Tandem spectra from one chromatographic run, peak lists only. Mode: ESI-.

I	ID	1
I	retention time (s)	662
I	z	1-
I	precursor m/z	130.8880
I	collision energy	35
#M/Z,intensity
130.888,1.00
END

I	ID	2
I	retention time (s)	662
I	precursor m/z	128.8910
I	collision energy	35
#M/Z,intensity
128.891,1.00
END

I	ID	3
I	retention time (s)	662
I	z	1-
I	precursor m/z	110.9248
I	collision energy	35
#M/Z,intensity
110.925,1.00
95.952,0.01
76.016,0.01
58.032,0.01
50.949,0.01
END

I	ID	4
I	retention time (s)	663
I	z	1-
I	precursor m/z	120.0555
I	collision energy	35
#M/Z,intensity
120.056,1.00
92.959,0.03
79.029,0.06
65.013,0.05
61.987,0.20
END

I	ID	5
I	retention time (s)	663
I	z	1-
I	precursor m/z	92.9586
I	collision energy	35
#M/Z,intensity
92.959,1.00
73.010,0.07
73.003,0.04
65.013,0.11
END

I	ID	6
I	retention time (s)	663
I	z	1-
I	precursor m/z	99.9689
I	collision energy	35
#M/Z,intensity
79.974,0.43
77.979,0.43
75.951,0.51
61.995,0.41
58.029,1.00
END

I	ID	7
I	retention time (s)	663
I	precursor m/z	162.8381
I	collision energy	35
#M/Z,intensity
162.838,1.00
136.051,0.01
121.051,0.02
82.040,0.01
END

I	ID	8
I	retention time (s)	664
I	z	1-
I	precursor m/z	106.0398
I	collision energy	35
#M/Z,intensity
106.040,1.00
79.029,0.01
65.013,0.16
64.018,0.12
59.995,0.01
END

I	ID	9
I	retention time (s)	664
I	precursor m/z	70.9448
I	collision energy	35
#M/Z,intensity
70.945,1.00
66.945,0.06
63.677,0.06
60.224,0.06
56.114,0.06
END

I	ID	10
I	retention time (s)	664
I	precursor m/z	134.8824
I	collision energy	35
#M/Z,intensity
134.883,1.00
99.924,0.02
89.023,0.01
75.008,0.15
72.992,0.01
71.013,0.01
59.013,0.01
END

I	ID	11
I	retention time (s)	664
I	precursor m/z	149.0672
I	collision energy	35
#M/Z,intensity
149.067,0.42
101.023,0.30
74.993,1.00
72.887,0.18
69.043,0.17
59.013,0.56
END

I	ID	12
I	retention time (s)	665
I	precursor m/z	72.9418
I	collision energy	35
#M/Z,intensity
72.942,1.00
59.024,0.05
56.483,0.06
56.067,0.06
51.581,0.06
END

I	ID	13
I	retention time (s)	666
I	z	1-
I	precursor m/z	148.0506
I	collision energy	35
#M/Z,intensity
148.051,1.00
146.096,0.38
130.888,0.30
106.040,0.28
92.049,0.24
79.060,0.21
74.992,0.37
70.926,0.23
65.013,0.31
END

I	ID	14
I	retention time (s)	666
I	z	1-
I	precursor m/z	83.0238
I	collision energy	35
#M/Z,intensity
83.024,1.00
80.904,0.01
70.977,0.01
66.958,0.01
54.019,0.01
END

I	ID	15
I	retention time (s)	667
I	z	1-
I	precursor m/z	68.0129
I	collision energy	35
#M/Z,intensity
68.013,1.00
50.002,0.34
END

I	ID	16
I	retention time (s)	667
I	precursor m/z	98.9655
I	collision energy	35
#M/Z,intensity
94.027,0.91
72.907,1.00
57.932,0.87
END

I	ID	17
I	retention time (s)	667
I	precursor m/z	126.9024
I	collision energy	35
#M/Z,intensity
126.902,1.00
116.130,0.01
115.145,0.02
70.097,0.02
END

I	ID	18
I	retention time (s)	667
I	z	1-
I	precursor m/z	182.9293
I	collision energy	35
#M/Z,intensity
182.929,0.46
61.987,1.00
END

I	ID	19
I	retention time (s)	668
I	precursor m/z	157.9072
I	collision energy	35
#M/Z,intensity
157.907,0.67
61.987,1.00
END

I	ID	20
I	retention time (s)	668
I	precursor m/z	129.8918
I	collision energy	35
#M/Z,intensity
129.892,1.00
65.013,0.01
END

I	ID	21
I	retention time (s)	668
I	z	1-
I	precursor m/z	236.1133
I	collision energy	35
#M/Z,intensity
236.114,1.00
221.905,0.04
221.896,0.03
221.150,0.03
218.103,0.05
192.115,0.03
183.971,0.03
157.908,0.04
147.029,0.13
144.869,0.03
132.066,0.07
126.938,0.03
124.007,0.02
91.039,0.03
88.076,0.29
73.028,0.06
72.992,0.67
57.928,0.03
END

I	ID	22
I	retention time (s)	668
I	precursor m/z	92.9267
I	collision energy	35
#M/Z,intensity
92.927,1.00
65.013,0.08
END

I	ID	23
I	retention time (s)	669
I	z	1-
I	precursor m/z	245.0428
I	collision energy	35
#M/Z,intensity
245.043,1.00
186.882,0.05
171.006,0.41
152.995,0.86
148.863,0.03
146.866,0.03
132.885,0.07
130.888,0.03
128.891,0.04
96.968,0.04
78.958,0.57
END

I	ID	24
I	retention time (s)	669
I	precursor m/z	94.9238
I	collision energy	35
#M/Z,intensity
94.924,0.07
76.969,1.00
END

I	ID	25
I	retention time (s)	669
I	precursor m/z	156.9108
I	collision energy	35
#M/Z,intensity
156.911,0.39
130.040,0.04
113.020,0.03
93.053,0.07
61.987,1.00
END

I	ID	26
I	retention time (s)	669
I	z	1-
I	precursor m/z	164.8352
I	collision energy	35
#M/Z,intensity
164.836,1.00
149.008,0.02
147.066,0.01
121.028,0.08
120.084,0.01
82.040,0.02
75.007,0.01
72.992,0.01
61.987,0.01
END

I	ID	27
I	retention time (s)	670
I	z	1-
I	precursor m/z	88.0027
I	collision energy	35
#M/Z,intensity
88.003,1.00
55.602,0.10
54.538,0.09
53.182,0.09
END

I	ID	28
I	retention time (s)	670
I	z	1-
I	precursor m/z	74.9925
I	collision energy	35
#M/Z,intensity
74.993,1.00
END

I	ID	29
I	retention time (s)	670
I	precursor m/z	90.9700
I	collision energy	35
#M/Z,intensity
90.970,1.00
75.961,0.01
74.990,0.10
64.018,0.02
50.002,0.06
END

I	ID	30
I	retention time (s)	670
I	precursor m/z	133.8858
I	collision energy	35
#M/Z,intensity
133.886,1.00
107.024,0.01
92.024,0.01
92.013,0.01
75.007,0.01
74.993,0.01
65.013,0.01
END

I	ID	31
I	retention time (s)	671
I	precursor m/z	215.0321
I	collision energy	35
#M/Z,intensity
189.880,0.08
188.879,1.00
149.115,0.05
147.100,0.04
144.008,0.05
93.053,0.02
66.965,0.10
65.957,0.04
END

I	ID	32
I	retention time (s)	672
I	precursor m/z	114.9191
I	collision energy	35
#M/Z,intensity
114.919,1.00
112.922,0.01
106.922,0.01
98.064,0.01
82.896,0.01
73.040,0.01
71.049,0.02
71.013,0.26
55.903,0.01
END

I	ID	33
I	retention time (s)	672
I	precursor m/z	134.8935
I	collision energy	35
#M/Z,intensity
134.893,1.00
99.925,0.03
89.023,0.02
75.008,0.17
72.992,0.02
59.013,0.02
END

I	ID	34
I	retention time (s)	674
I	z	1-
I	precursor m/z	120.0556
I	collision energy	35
#M/Z,intensity
120.056,1.00
103.890,0.03
65.013,0.06
61.987,0.29
END

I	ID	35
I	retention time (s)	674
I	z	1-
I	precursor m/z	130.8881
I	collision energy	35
#M/Z,intensity
131.035,0.01
130.888,1.00
END

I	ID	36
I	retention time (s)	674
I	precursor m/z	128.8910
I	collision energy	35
#M/Z,intensity
128.891,1.00
END

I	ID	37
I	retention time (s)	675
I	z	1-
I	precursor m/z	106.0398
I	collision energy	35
#M/Z,intensity
106.040,1.00
79.029,0.01
65.013,0.16
64.018,0.12
59.995,0.02
END

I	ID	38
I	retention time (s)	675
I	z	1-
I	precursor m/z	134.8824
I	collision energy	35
#M/Z,intensity
134.883,1.00
99.925,0.03
76.990,0.01
75.008,0.08
72.992,0.01
59.013,0.01
END

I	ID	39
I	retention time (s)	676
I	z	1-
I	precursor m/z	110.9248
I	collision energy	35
#M/Z,intensity
110.925,1.00
103.857,0.01
82.044,0.01
64.020,0.01
END

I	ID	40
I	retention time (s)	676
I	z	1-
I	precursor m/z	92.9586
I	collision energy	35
#M/Z,intensity
92.959,1.00
74.989,0.03
73.010,0.07
65.013,0.05
END

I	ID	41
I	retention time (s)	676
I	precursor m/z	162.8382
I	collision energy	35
#M/Z,intensity
162.838,1.00
121.051,0.01
82.040,0.01
59.013,0.01
END

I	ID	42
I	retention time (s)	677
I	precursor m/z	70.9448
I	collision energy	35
#M/Z,intensity
70.945,1.00
62.873,0.06
54.046,0.06
51.015,0.06
50.515,0.05
END

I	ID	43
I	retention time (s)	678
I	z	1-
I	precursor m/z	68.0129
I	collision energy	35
#M/Z,intensity
68.013,1.00
65.997,0.02
57.886,0.01
53.966,0.01
50.002,0.41
END

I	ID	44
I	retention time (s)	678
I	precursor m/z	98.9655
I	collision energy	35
#M/Z,intensity
96.073,0.85
80.018,1.00
58.078,0.87
END

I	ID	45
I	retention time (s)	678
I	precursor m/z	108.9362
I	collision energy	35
#M/Z,intensity
108.936,0.20
105.052,0.02
101.111,0.03
82.029,0.22
81.045,0.02
79.029,0.04
68.013,0.12
67.029,1.00
65.013,0.05
64.018,0.04
58.029,0.09
50.002,0.03
END

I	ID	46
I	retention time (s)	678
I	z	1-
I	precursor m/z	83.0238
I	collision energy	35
#M/Z,intensity
83.024,1.00
78.920,0.01
75.917,0.01
66.958,0.01
END

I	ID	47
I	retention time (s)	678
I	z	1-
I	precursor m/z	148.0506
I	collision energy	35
#M/Z,intensity
148.051,1.00
146.096,0.40
106.040,0.43
92.049,0.25
79.905,0.14
74.993,0.97
65.013,0.35
58.910,0.17
END

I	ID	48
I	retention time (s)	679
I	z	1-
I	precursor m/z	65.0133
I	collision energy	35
#M/Z,intensity
65.013,1.00
64.989,0.01
64.969,0.02
64.005,0.03
END

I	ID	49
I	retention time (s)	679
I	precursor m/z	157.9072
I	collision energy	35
#M/Z,intensity
157.907,0.64
92.049,0.02
61.987,1.00
END

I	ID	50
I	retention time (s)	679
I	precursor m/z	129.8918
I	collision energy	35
#M/Z,intensity
129.892,1.00
103.029,0.01
89.013,0.01
81.952,0.01
65.013,0.03
END

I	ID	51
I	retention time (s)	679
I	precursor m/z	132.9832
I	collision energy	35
#M/Z,intensity
132.983,1.00
93.000,0.02
91.029,0.02
74.993,0.07
65.013,0.03
END

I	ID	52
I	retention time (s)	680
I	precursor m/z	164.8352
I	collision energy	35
#M/Z,intensity
164.836,1.00
149.009,0.01
121.028,0.05
82.040,0.01
75.007,0.01
END

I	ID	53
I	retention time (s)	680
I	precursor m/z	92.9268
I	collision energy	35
#M/Z,intensity
92.927,1.00
73.010,0.13
68.901,0.04
67.066,0.05
65.997,0.05
65.013,0.11
56.889,0.04
END

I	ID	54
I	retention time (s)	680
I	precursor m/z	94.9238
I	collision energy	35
#M/Z,intensity
94.924,0.02
76.969,1.00
END

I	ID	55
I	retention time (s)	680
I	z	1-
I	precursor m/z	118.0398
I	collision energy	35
#M/Z,intensity
118.040,1.00
105.125,0.14
99.946,0.14
96.913,0.14
92.071,0.16
91.029,0.36
77.013,0.29
74.024,0.93
72.008,0.45
65.013,0.16
64.018,0.50
END

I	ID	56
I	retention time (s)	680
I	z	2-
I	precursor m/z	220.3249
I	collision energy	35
#M/Z,intensity
324.691,0.13
237.941,0.13
201.961,0.26
199.964,0.15
194.871,0.12
172.934,0.20
171.772,0.13
146.866,0.19
144.869,1.00
134.234,0.11
128.891,0.48
126.105,0.11
124.006,0.18
103.175,0.11
82.090,0.12
73.041,0.12
66.760,0.11
59.521,0.12
END

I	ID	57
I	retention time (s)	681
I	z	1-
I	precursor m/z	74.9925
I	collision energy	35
#M/Z,intensity
74.993,1.00
END

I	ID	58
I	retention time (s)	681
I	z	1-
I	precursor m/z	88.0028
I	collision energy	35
#M/Z,intensity
88.003,1.00
75.915,0.15
64.044,0.13
END

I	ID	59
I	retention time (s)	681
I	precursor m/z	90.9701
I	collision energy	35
#M/Z,intensity
90.970,1.00
74.990,0.08
64.018,0.01
59.966,0.02
50.002,0.04
END

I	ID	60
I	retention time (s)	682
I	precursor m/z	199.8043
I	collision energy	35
#M/Z,intensity
199.804,0.95
164.835,0.90
162.838,1.00
END

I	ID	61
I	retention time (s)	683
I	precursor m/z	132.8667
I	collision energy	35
#M/Z,intensity
132.867,1.00
106.040,0.01
93.000,0.02
91.029,0.01
74.993,0.07
65.013,0.01
END

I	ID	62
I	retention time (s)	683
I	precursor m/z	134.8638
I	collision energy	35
#M/Z,intensity
134.864,1.00
132.983,0.01
99.925,0.02
76.990,0.01
75.007,0.01
74.993,0.01
END

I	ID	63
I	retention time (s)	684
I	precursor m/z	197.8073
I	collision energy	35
#M/Z,intensity
197.807,0.68
162.838,1.00
160.841,0.39
END

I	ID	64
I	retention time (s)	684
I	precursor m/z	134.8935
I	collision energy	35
#M/Z,intensity
134.894,1.00
132.983,0.01
99.925,0.03
76.990,0.02
75.007,0.01
74.993,0.02
END

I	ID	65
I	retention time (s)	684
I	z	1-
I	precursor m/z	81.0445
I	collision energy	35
#M/Z,intensity
81.045,1.00
65.013,0.20
64.018,0.05
END

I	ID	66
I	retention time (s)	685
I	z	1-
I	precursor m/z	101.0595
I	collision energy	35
#M/Z,intensity
101.060,1.00
74.993,0.53
73.028,0.07
58.029,0.14
57.033,0.07
56.995,0.13
END

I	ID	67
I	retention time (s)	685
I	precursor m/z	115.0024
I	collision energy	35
#M/Z,intensity
115.002,0.06
74.992,0.08
73.039,0.03
71.049,0.06
71.013,1.00
59.013,0.05
END

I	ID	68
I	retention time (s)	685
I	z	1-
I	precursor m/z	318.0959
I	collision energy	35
#M/Z,intensity
309.955,0.12
309.935,0.05
291.923,0.13
278.930,0.04
265.943,0.16
256.096,0.06
252.951,0.04
226.049,0.05
218.961,0.11
197.022,0.22
182.058,0.04
171.006,1.00
152.995,0.14
125.000,0.21
122.984,0.04
96.968,0.10
78.958,0.55
60.992,0.20
END

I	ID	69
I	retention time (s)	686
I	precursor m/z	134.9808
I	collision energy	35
#M/Z,intensity
134.981,1.00
132.983,0.03
99.925,0.03
76.990,0.05
75.007,0.03
74.993,0.04
END

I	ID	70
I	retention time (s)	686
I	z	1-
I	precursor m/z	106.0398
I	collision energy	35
#M/Z,intensity
106.040,1.00
103.919,0.01
79.029,0.01
65.013,0.15
64.018,0.11
59.995,0.02
END

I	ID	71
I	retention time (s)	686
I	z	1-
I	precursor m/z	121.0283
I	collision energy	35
#M/Z,intensity
121.028,1.00
93.033,0.54
80.061,0.10
70.035,0.10
65.997,0.24
61.987,0.30
END

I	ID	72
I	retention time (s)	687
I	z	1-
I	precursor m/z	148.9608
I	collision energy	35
#M/Z,intensity
148.961,1.00
106.040,0.01
90.932,0.01
75.993,0.02
74.993,0.54
END

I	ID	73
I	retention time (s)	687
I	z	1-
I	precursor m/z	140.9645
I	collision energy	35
#M/Z,intensity
74.993,1.00
63.961,0.06
END

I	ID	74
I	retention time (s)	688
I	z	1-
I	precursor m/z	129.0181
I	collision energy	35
#M/Z,intensity
129.018,0.09
118.022,0.05
103.919,0.04
85.028,1.00
80.080,0.04
79.956,0.05
76.002,0.04
73.098,0.04
73.029,0.04
70.919,0.04
END

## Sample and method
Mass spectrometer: Q Exactive
Run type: pooled QC
Method: HILIC negative mode DDA
Sample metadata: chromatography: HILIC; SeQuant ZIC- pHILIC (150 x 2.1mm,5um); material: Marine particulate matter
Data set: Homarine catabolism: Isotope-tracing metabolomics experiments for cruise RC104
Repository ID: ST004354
